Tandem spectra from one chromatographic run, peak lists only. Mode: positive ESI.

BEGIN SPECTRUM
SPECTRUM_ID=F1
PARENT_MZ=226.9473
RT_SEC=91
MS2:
mz 108.067 abund 195
mz 109.075 abund 104
mz 121.075 abund 999
mz 122.079 abund 217
mz 126.092 abund 87
mz 128.048 abund 111
mz 135.091 abund 128
mz 158.963 abund 649
mz 159.967 abund 92
mz 166.976 abund 282
END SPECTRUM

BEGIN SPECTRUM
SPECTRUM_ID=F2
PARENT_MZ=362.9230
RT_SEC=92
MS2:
mz 102.126 abund 85
mz 146.059 abund 97
mz 158.964 abund 999
mz 175.034 abund 119
mz 188.071 abund 81
mz 203.053 abund 43
mz 226.951 abund 292
mz 281.100 abund 52
END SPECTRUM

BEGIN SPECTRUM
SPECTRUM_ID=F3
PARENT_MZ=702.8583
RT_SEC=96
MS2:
mz 175.034 abund 999
mz 176.038 abund 92
mz 204.060 abund 129
mz 327.081 abund 118
mz 479.124 abund 220
END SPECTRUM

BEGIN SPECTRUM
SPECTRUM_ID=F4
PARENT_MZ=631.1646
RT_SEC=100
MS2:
mz 175.034 abund 999
mz 176.037 abund 58
mz 327.080 abund 102
mz 479.124 abund 153
END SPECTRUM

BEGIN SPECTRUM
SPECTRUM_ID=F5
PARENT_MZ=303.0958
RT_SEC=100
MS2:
mz 134.956 abund 473
mz 136.061 abund 999
mz 137.065 abund 427
mz 140.070 abund 718
mz 144.079 abund 312
mz 153.052 abund 383
mz 175.033 abund 411
mz 182.096 abund 312
mz 183.092 abund 340
mz 211.122 abund 328
END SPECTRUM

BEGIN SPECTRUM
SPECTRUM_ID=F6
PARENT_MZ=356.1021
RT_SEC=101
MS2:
mz 97.967 abund 124
mz 128.069 abund 50
mz 140.997 abund 44
mz 152.015 abund 99
mz 153.021 abund 48
mz 163.088 abund 53
mz 175.035 abund 370
mz 182.078 abund 44
mz 204.061 abund 999
mz 205.066 abund 55
END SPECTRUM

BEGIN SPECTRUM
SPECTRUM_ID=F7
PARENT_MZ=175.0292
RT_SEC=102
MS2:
mz 95.059 abund 418
mz 101.002 abund 103
mz 103.053 abund 237
mz 109.075 abund 122
mz 110.082 abund 723
mz 117.067 abund 109
mz 123.091 abund 999
mz 130.066 abund 200
mz 132.045 abund 122
mz 171.095 abund 146
END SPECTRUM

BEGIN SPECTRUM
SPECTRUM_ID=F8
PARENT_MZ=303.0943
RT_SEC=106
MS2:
mz 95.060 abund 528
mz 96.080 abund 185
mz 102.929 abund 370
mz 120.939 abund 265
mz 134.955 abund 233
mz 136.063 abund 284
mz 140.070 abund 999
mz 141.071 abund 201
mz 145.064 abund 248
mz 211.122 abund 287
END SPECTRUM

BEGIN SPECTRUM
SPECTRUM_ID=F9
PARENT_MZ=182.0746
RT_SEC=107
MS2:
mz 95.048 abund 884
mz 106.064 abund 715
mz 115.053 abund 793
mz 119.047 abund 999
mz 120.079 abund 490
mz 121.079 abund 478
mz 133.074 abund 490
mz 136.111 abund 630
mz 149.107 abund 581
mz 153.138 abund 884
END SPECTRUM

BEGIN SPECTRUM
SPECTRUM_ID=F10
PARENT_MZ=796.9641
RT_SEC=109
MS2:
mz 138.054 abund 292
mz 168.066 abund 233
mz 170.081 abund 446
mz 188.092 abund 999
mz 204.086 abund 101
mz 218.066 abund 103
mz 405.149 abund 117
mz 421.146 abund 158
mz 587.223 abund 122
mz 608.229 abund 257
END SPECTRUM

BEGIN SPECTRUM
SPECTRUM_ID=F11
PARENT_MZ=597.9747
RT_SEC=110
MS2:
mz 96.043 abund 132
mz 126.054 abund 355
mz 128.070 abund 472
mz 138.054 abund 999
mz 146.081 abund 173
mz 168.065 abund 173
mz 170.081 abund 934
mz 188.092 abund 956
mz 200.055 abund 123
mz 218.065 abund 151
END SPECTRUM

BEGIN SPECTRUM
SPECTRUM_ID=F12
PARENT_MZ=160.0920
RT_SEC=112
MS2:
mz 103.053 abund 640
mz 114.089 abund 265
mz 115.053 abund 371
mz 118.063 abund 172
mz 118.085 abund 999
mz 120.079 abund 162
mz 121.075 abund 278
mz 128.058 abund 200
mz 130.065 abund 693
mz 134.096 abund 175
END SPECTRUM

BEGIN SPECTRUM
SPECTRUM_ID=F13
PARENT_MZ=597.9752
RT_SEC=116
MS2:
mz 126.054 abund 137
mz 128.071 abund 142
mz 138.054 abund 460
mz 146.079 abund 128
mz 168.066 abund 311
mz 170.081 abund 500
mz 188.092 abund 999
mz 218.066 abund 134
mz 405.149 abund 123
mz 421.149 abund 114
END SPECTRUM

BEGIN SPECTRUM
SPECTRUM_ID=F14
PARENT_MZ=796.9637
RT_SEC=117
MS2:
mz 138.055 abund 419
mz 168.066 abund 285
mz 170.082 abund 376
mz 188.092 abund 999
mz 189.095 abund 127
mz 204.086 abund 117
mz 405.152 abund 135
mz 421.144 abund 211
mz 587.726 abund 109
mz 608.230 abund 276
END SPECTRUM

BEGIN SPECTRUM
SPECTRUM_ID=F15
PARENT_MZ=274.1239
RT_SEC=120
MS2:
mz 110.060 abund 367
mz 111.043 abund 465
mz 128.070 abund 999
mz 144.044 abund 345
mz 150.092 abund 430
mz 184.087 abund 404
mz 192.102 abund 535
mz 196.095 abund 372
mz 210.112 abund 362
mz 212.118 abund 734
END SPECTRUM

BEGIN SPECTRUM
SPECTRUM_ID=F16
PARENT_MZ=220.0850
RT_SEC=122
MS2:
mz 103.053 abund 256
mz 105.032 abund 229
mz 115.053 abund 215
mz 118.065 abund 186
mz 120.079 abund 277
mz 130.064 abund 999
mz 173.106 abund 133
mz 189.070 abund 175
mz 191.086 abund 803
mz 192.093 abund 316
END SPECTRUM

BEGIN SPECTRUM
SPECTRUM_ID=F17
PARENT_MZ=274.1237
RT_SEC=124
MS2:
mz 110.060 abund 315
mz 111.043 abund 372
mz 128.070 abund 999
mz 144.044 abund 632
mz 150.091 abund 580
mz 178.086 abund 477
mz 184.088 abund 330
mz 192.103 abund 466
mz 210.112 abund 338
mz 212.118 abund 758
END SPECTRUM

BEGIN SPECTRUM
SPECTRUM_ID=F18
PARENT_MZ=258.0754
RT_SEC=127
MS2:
mz 105.031 abund 467
mz 133.011 abund 367
mz 156.101 abund 442
mz 164.070 abund 404
mz 183.091 abund 359
mz 188.107 abund 439
mz 196.087 abund 999
mz 197.093 abund 404
mz 216.101 abund 541
mz 242.064 abund 420
END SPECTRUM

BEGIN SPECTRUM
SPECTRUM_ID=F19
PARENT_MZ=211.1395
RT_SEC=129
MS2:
mz 121.075 abund 88
mz 122.083 abund 60
mz 123.090 abund 68
mz 135.091 abund 58
mz 136.099 abund 381
mz 137.102 abund 41
mz 151.122 abund 999
mz 152.125 abund 93
mz 165.102 abund 121
mz 193.133 abund 133
END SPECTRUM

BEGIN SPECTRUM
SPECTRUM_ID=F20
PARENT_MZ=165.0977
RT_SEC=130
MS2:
mz 103.054 abund 97
mz 107.060 abund 117
mz 108.067 abund 219
mz 109.075 abund 101
mz 121.075 abund 999
mz 122.059 abund 322
mz 122.083 abund 377
mz 137.070 abund 210
mz 137.107 abund 80
mz 149.072 abund 105
END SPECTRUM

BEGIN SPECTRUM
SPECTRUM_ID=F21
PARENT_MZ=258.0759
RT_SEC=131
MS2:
mz 103.053 abund 215
mz 105.034 abund 235
mz 133.010 abund 999
mz 156.102 abund 235
mz 164.071 abund 218
mz 188.105 abund 233
mz 196.087 abund 627
mz 197.091 abund 257
mz 242.063 abund 921
mz 254.118 abund 280
END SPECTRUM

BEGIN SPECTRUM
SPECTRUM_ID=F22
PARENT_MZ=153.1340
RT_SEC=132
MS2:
mz 97.075 abund 80
mz 103.054 abund 68
mz 123.091 abund 999
mz 124.098 abund 257
END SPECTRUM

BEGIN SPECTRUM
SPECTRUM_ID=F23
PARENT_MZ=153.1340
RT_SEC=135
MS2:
mz 96.068 abund 42
mz 97.075 abund 172
mz 123.091 abund 999
mz 124.097 abund 247
mz 153.138 abund 148
END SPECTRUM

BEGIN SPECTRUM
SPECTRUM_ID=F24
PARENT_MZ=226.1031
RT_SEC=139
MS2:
mz 107.084 abund 382
mz 110.058 abund 353
mz 121.075 abund 581
mz 133.076 abund 541
mz 134.096 abund 704
mz 136.112 abund 373
mz 144.045 abund 999
mz 180.102 abund 521
mz 182.027 abund 358
mz 210.077 abund 939
END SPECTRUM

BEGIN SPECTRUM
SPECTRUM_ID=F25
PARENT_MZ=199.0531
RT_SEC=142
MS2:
mz 98.060 abund 387
mz 107.061 abund 345
mz 123.091 abund 412
mz 124.110 abund 289
mz 126.090 abund 416
mz 149.108 abund 320
mz 154.071 abund 296
mz 156.100 abund 256
mz 183.092 abund 456
mz 185.107 abund 999
END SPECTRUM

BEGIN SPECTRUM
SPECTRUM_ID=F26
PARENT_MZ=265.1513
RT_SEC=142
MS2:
mz 97.967 abund 999
mz 120.080 abund 779
mz 130.086 abund 899
mz 135.006 abund 573
mz 191.085 abund 559
mz 192.093 abund 496
mz 202.122 abund 608
mz 244.060 abund 538
mz 261.079 abund 454
mz 262.070 abund 947
END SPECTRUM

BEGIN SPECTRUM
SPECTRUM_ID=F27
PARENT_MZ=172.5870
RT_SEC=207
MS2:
mz 103.053 abund 512
mz 104.048 abund 397
mz 115.055 abund 648
mz 117.057 abund 445
mz 118.065 abund 999
mz 124.074 abund 412
mz 128.051 abund 718
mz 129.069 abund 339
mz 130.064 abund 593
mz 132.043 abund 866
END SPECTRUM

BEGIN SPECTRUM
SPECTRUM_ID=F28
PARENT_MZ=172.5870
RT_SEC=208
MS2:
mz 103.053 abund 350
mz 104.048 abund 563
mz 115.054 abund 288
mz 117.054 abund 272
mz 118.065 abund 999
mz 121.076 abund 234
mz 124.075 abund 265
mz 128.049 abund 887
mz 129.067 abund 249
mz 132.043 abund 916
END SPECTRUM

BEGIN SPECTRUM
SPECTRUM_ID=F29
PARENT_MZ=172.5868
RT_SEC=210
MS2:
mz 103.053 abund 309
mz 104.049 abund 628
mz 115.053 abund 416
mz 117.060 abund 189
mz 118.064 abund 791
mz 128.049 abund 999
mz 129.070 abund 183
mz 130.065 abund 204
mz 132.044 abund 739
mz 145.072 abund 177
END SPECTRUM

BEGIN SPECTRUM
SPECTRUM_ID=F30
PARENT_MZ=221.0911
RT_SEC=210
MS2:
mz 102.054 abund 363
mz 104.999 abund 300
mz 105.069 abund 576
mz 106.064 abund 464
mz 121.075 abund 999
mz 132.080 abund 321
mz 178.069 abund 479
mz 191.085 abund 544
mz 199.123 abund 327
mz 217.134 abund 205
END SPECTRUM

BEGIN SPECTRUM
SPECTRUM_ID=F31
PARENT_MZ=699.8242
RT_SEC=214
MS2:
mz 130.049 abund 128
mz 147.076 abund 325
mz 173.128 abund 351
mz 201.125 abund 145
mz 204.098 abund 250
mz 224.101 abund 128
mz 226.118 abund 159
mz 314.135 abund 420
mz 388.183 abund 999
mz 389.188 abund 196
END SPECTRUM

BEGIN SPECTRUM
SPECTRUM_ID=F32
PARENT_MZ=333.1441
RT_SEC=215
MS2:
mz 120.081 abund 562
mz 128.070 abund 605
mz 133.032 abund 519
mz 139.122 abund 764
mz 187.122 abund 999
mz 226.122 abund 450
mz 255.113 abund 450
mz 287.173 abund 447
mz 331.133 abund 599
mz 333.144 abund 533
END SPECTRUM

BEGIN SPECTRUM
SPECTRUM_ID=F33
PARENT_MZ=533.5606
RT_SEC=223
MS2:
mz 129.102 abund 41
mz 147.114 abund 45
mz 201.123 abund 115
mz 229.122 abund 34
mz 300.087 abund 27
mz 301.118 abund 28
mz 315.202 abund 52
mz 316.205 abund 27
mz 521.200 abund 27
mz 533.565 abund 999
END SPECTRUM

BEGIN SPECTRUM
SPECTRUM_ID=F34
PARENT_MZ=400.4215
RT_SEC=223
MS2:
mz 129.102 abund 495
mz 130.086 abund 216
mz 147.113 abund 324
mz 158.105 abund 212
mz 201.123 abund 999
mz 218.150 abund 198
mz 315.202 abund 426
mz 380.135 abund 218
mz 391.669 abund 201
mz 400.424 abund 476
END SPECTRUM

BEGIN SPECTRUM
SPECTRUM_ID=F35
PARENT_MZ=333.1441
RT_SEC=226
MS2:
mz 110.058 abund 732
mz 120.080 abund 588
mz 128.068 abund 744
mz 133.031 abund 933
mz 142.087 abund 662
mz 187.122 abund 999
mz 201.138 abund 748
mz 211.122 abund 987
mz 331.165 abund 740
mz 333.146 abund 822
END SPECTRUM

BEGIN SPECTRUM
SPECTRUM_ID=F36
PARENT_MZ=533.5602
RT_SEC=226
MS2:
mz 129.102 abund 53
mz 174.054 abund 71
mz 201.124 abund 94
mz 244.118 abund 52
mz 257.098 abund 78
mz 287.140 abund 94
mz 289.117 abund 67
mz 315.199 abund 73
mz 530.224 abund 50
mz 533.563 abund 999
END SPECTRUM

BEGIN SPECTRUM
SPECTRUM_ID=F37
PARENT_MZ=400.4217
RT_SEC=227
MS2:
mz 110.070 abund 262
mz 129.102 abund 401
mz 147.113 abund 757
mz 183.148 abund 593
mz 201.124 abund 999
mz 211.144 abund 380
mz 246.181 abund 534
mz 274.093 abund 272
mz 315.203 abund 263
mz 400.425 abund 403
END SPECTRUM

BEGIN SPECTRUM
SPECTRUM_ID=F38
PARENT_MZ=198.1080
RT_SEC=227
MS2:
mz 96.043 abund 556
mz 108.079 abund 246
mz 121.076 abund 294
mz 123.090 abund 213
mz 128.061 abund 221
mz 136.100 abund 462
mz 138.091 abund 999
mz 151.122 abund 843
mz 154.064 abund 561
mz 155.060 abund 222
END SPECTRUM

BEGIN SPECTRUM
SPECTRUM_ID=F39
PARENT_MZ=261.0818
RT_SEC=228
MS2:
mz 116.049 abund 166
mz 118.064 abund 999
mz 120.080 abund 390
mz 128.048 abund 174
mz 130.064 abund 166
mz 143.059 abund 551
mz 144.044 abund 408
mz 145.075 abund 979
mz 172.112 abund 229
mz 199.123 abund 225
END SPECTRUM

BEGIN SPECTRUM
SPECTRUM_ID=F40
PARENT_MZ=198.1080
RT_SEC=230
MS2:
mz 96.043 abund 651
mz 128.060 abund 330
mz 129.070 abund 257
mz 130.065 abund 220
mz 136.100 abund 257
mz 138.091 abund 999
mz 140.071 abund 246
mz 151.122 abund 557
mz 154.066 abund 301
mz 155.060 abund 243
END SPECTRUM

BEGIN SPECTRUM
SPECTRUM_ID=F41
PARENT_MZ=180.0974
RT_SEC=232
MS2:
mz 95.060 abund 655
mz 97.968 abund 671
mz 103.053 abund 999
mz 110.097 abund 695
mz 117.070 abund 687
mz 123.091 abund 671
mz 135.092 abund 879
mz 138.090 abund 743
mz 150.080 abund 703
mz 151.086 abund 967
END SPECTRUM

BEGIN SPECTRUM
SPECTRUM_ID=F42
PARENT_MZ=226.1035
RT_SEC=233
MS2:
mz 106.065 abund 100
mz 117.068 abund 108
mz 132.079 abund 117
mz 150.079 abund 108
mz 168.083 abund 107
mz 179.117 abund 276
mz 185.107 abund 999
mz 186.092 abund 93
mz 186.111 abund 184
mz 211.123 abund 143
END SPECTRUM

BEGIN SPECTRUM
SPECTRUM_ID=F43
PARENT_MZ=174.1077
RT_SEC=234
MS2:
mz 103.052 abund 68
mz 117.057 abund 135
mz 118.063 abund 156
mz 128.051 abund 165
mz 128.106 abund 922
mz 129.108 abund 103
mz 132.045 abund 99
mz 132.102 abund 999
mz 155.059 abund 69
mz 158.083 abund 90
END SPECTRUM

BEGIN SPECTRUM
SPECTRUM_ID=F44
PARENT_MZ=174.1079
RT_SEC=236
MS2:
mz 104.048 abund 61
mz 115.054 abund 72
mz 118.064 abund 94
mz 128.049 abund 188
mz 128.106 abund 999
mz 129.110 abund 97
mz 130.064 abund 100
mz 132.044 abund 59
mz 132.102 abund 961
mz 133.103 abund 66
END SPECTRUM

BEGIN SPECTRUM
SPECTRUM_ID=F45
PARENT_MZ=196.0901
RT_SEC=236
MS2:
mz 96.043 abund 597
mz 115.054 abund 368
mz 118.065 abund 217
mz 138.090 abund 999
mz 146.069 abund 183
mz 151.122 abund 209
mz 154.066 abund 138
mz 157.077 abund 338
mz 158.084 abund 290
mz 164.107 abund 246
END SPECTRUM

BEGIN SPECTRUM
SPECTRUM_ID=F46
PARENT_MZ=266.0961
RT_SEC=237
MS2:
mz 103.053 abund 751
mz 106.064 abund 820
mz 118.064 abund 999
mz 120.080 abund 557
mz 128.069 abund 918
mz 156.081 abund 726
mz 158.084 abund 424
mz 171.092 abund 761
mz 197.070 abund 968
mz 245.076 abund 499
END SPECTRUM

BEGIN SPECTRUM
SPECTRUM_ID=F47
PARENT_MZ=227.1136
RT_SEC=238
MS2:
mz 105.032 abund 59
mz 109.074 abund 60
mz 115.053 abund 71
mz 143.072 abund 74
mz 168.080 abund 66
mz 185.108 abund 999
mz 186.110 abund 152
mz 187.121 abund 85
mz 225.103 abund 137
mz 227.117 abund 113
END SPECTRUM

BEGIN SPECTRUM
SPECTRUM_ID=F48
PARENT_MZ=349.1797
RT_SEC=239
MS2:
mz 128.106 abund 999
mz 129.110 abund 92
mz 132.101 abund 393
mz 156.101 abund 118
mz 174.112 abund 184
mz 227.102 abund 47
END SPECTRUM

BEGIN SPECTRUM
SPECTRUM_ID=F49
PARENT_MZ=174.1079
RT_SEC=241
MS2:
mz 104.049 abund 101
mz 117.056 abund 55
mz 118.064 abund 133
mz 124.075 abund 56
mz 128.052 abund 74
mz 128.107 abund 999
mz 129.109 abund 160
mz 132.044 abund 83
mz 132.101 abund 968
mz 157.078 abund 60
END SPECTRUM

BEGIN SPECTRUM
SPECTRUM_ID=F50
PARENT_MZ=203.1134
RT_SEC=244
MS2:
mz 115.053 abund 265
mz 117.056 abund 239
mz 118.064 abund 281
mz 130.065 abund 290
mz 143.072 abund 665
mz 157.076 abund 245
mz 158.097 abund 999
mz 168.081 abund 267
mz 186.091 abund 318
mz 199.123 abund 291
END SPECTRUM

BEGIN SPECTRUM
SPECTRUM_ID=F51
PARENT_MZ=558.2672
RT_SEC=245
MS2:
mz 129.102 abund 176
mz 184.064 abund 118
mz 212.060 abund 435
mz 230.069 abund 325
mz 276.091 abund 108
mz 285.125 abund 411
mz 298.071 abund 269
mz 385.164 abund 999
mz 386.167 abund 132
mz 403.174 abund 327
END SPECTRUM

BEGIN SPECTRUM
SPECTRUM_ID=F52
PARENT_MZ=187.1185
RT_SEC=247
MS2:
mz 95.059 abund 88
mz 109.075 abund 999
mz 110.079 abund 82
mz 115.052 abund 40
mz 163.087 abund 72
END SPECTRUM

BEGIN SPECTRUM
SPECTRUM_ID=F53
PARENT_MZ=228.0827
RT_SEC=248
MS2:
mz 103.053 abund 795
mz 115.054 abund 840
mz 122.059 abund 923
mz 129.069 abund 674
mz 130.066 abund 704
mz 136.074 abund 776
mz 154.064 abund 779
mz 156.080 abund 685
mz 170.063 abund 889
mz 181.077 abund 999
END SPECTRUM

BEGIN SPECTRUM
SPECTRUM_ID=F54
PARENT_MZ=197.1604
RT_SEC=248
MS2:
mz 115.054 abund 349
mz 121.075 abund 325
mz 122.083 abund 394
mz 123.090 abund 340
mz 141.101 abund 760
mz 149.107 abund 999
mz 157.076 abund 420
mz 158.085 abund 336
mz 164.106 abund 320
mz 197.164 abund 462
END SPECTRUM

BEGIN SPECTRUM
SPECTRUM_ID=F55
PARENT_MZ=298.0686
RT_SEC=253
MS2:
mz 103.054 abund 558
mz 109.075 abund 684
mz 130.065 abund 496
mz 172.075 abund 455
mz 183.093 abund 501
mz 209.107 abund 999
mz 211.122 abund 778
mz 235.144 abund 713
mz 251.139 abund 670
mz 253.134 abund 734
END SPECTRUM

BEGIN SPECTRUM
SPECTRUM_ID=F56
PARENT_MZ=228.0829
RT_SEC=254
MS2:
mz 96.043 abund 388
mz 109.075 abund 505
mz 115.053 abund 411
mz 128.068 abund 414
mz 129.069 abund 456
mz 135.092 abund 999
mz 141.069 abund 454
mz 183.094 abund 526
mz 185.071 abund 439
mz 186.091 abund 406
END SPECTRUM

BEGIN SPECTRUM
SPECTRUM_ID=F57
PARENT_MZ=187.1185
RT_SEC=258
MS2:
mz 117.057 abund 144
mz 118.064 abund 776
mz 119.067 abund 70
mz 145.076 abund 370
mz 171.092 abund 999
mz 172.098 abund 361
mz 173.102 abund 56
END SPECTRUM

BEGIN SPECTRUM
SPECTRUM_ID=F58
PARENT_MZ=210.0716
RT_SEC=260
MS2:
mz 98.059 abund 527
mz 103.052 abund 762
mz 114.091 abund 458
mz 115.053 abund 634
mz 118.064 abund 596
mz 120.043 abund 510
mz 120.079 abund 569
mz 154.072 abund 413
mz 164.071 abund 999
mz 167.072 abund 449
END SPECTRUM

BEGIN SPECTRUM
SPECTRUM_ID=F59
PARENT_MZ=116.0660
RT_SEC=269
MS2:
mz 95.049 abund 152
mz 102.045 abund 179
mz 103.054 abund 999
mz 104.057 abund 45
mz 105.044 abund 161
END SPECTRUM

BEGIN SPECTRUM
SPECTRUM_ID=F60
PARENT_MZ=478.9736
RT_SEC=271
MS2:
mz 235.076 abund 999
mz 253.087 abund 294
mz 266.100 abund 957
mz 267.102 abund 305
mz 268.064 abund 449
mz 268.105 abund 397
mz 270.113 abund 820
mz 271.114 abund 281
mz 272.125 abund 582
mz 477.230 abund 870
END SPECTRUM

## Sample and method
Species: Photorhabdus or Xenorhabdus
Acquired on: impact
Preparation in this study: Bacterial cultures grown in two media, extracted with methanol, analysed by LC-MS/MS on a Bruker impact qTOF.
Material: bacterial culture extract
Extract: methanol
Method: Bruker impact qTOF LC-MS/MS
Title: PhotoXeno Thai screen
Tags: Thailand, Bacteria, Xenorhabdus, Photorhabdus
